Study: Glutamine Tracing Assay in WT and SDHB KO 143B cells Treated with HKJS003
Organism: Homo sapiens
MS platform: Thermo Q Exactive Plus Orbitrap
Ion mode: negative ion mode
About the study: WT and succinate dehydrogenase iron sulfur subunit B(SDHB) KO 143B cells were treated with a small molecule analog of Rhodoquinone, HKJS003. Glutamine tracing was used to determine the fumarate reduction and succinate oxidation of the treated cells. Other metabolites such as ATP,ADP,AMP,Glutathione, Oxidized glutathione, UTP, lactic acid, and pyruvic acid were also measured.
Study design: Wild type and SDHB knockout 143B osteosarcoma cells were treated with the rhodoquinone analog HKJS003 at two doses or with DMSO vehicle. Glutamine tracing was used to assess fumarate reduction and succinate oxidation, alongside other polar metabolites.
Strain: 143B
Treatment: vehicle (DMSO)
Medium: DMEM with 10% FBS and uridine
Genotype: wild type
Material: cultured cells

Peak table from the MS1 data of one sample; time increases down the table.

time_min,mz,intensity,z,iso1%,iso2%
9.35,371.899,8.5e4,-,-,-
9.35,370.900,7.7e4,-,-,-
9.35,306.990,7.3e4,-,-,-
9.35,188.094,7.3e4,-,-,-
9.35,132.040,6.2e4,-,-,-
9.35,375.901,5.7e4,-,-,-
9.35,125.060,5.7e4,-,-,-
9.36,232.953,2.3e5,-,-,-
9.36,367.900,8.4e4,-,-,-
9.38,94.003,1.9e5,-,-,-
9.38,172.012,1.7e5,-,-,-
9.38,229.084,1.6e5,1,5,-
9.38,257.115,1.5e5,1,11,-
9.38,233.078,1.4e5,-,-,-
9.38,76.003,1.3e5,-,-,-
9.38,107.037,1.1e5,-,-,-
9.38,169.097,8.9e4,-,-,-
9.38,281.139,7.8e4,-,-,-
9.38,171.040,7.5e4,-,-,-
9.38,96.044,7.3e4,-,-,-
9.38,262.131,7.0e4,-,-,-
9.38,375.050,6.6e4,1,18,-
9.38,295.039,6.2e4,-,-,-
9.38,123.030,5.9e4,-,-,-
9.40,137.026,3.2e5,-,-,-
9.40,278.135,1.8e5,1,27,-
9.40,239.017,9.8e4,-,-,-
9.40,227.937,8.0e4,-,-,-
9.40,211.134,7.7e4,-,-,-
9.40,80.010,6.2e4,-,-,-
9.40,133.026,5.7e4,-,-,-
9.40,139.014,5.5e4,-,-,-
9.41,297.107,2.1e5,1,9,-
9.41,302.124,8.0e4,-,-,-
9.43,99.925,2.0e5,-,-,-
9.43,192.911,1.7e5,-,-,-
9.43,234.872,1.5e5,-,-,-
9.43,237.871,1.4e5,-,-,-
9.43,74.992,1.4e5,-,-,-
9.43,90.970,1.3e5,-,-,-
9.43,260.089,1.1e5,-,-,-
9.43,132.040,7.2e4,-,-,-
9.43,261.029,6.0e4,-,-,-
9.43,162.959,5.7e4,-,-,-
9.43,231.027,5.5e4,-,-,-
9.45,172.957,2.6e5,-,-,-
9.45,114.933,2.5e5,-,-,-
9.45,240.871,2.4e5,-,-,-
9.45,238.870,1.6e5,-,-,-
9.45,118.926,1.5e5,-,-,-
9.45,196.903,1.3e5,-,-,-
9.45,154.947,8.9e4,-,-,-
9.45,242.873,8.8e4,-,-,-
9.45,202.119,8.5e4,-,-,-
9.45,239.871,8.0e4,-,-,-
9.45,266.089,5.7e4,-,-,-
9.46,236.870,8.3e4,-,-,-
9.47,143.915,1.6e5,-,-,-
9.47,219.062,1.4e5,-,-,-
9.47,193.035,7.1e4,-,-,-
9.48,236.988,8.4e4,-,-,-
9.50,136.891,2.7e5,-,-,-
9.50,76.003,1.4e5,-,-,-
9.50,216.853,1.2e5,-,-,-
9.50,241.001,1.1e5,-,-,-
9.50,191.019,1.1e5,-,-,-
9.50,132.019,9.3e4,-,-,-
9.50,273.884,8.5e4,-,-,-
9.50,163.039,6.9e4,-,-,-
9.50,350.861,6.9e4,-,-,-
9.50,219.088,6.7e4,-,-,-
9.50,117.045,6.4e4,-,-,-
9.50,314.966,5.9e4,-,-,-
9.52,328.938,3.9e5,1,9,-
9.52,117.020,1.3e5,-,-,-
9.52,236.953,1.1e5,-,-,-
9.52,199.062,9.5e4,-,-,-
9.52,177.041,8.7e4,-,-,-
9.52,185.046,8.5e4,-,-,-
9.52,197.082,7.5e4,-,-,-
9.52,230.015,6.7e4,1,17,-
9.52,373.102,5.9e4,-,-,-
9.52,101.034,5.9e4,-,-,-
9.53,274.873,2.1e5,-,-,-
9.53,358.948,1.8e5,-,-,-
9.53,432.985,1.7e5,-,-,-
9.53,232.939,1.1e5,-,-,-
9.55,296.820,2.3e5,1,23,-
9.55,155.070,1.2e5,-,-,-
9.55,104.024,1.0e5,-,-,-
9.55,314.881,9.8e4,-,-,-
9.55,142.040,8.9e4,-,-,-
9.55,87.019,8.6e4,-,-,-
9.55,103.002,7.3e4,-,-,-
9.55,140.034,7.2e4,-,-,-
9.55,156.066,7.0e4,-,-,-
9.55,217.073,6.9e4,-,-,-
9.55,356.862,6.2e4,-,-,-
9.55,326.989,1.6e5,-,-,-
9.57,130.058,9.3e4,-,-,-
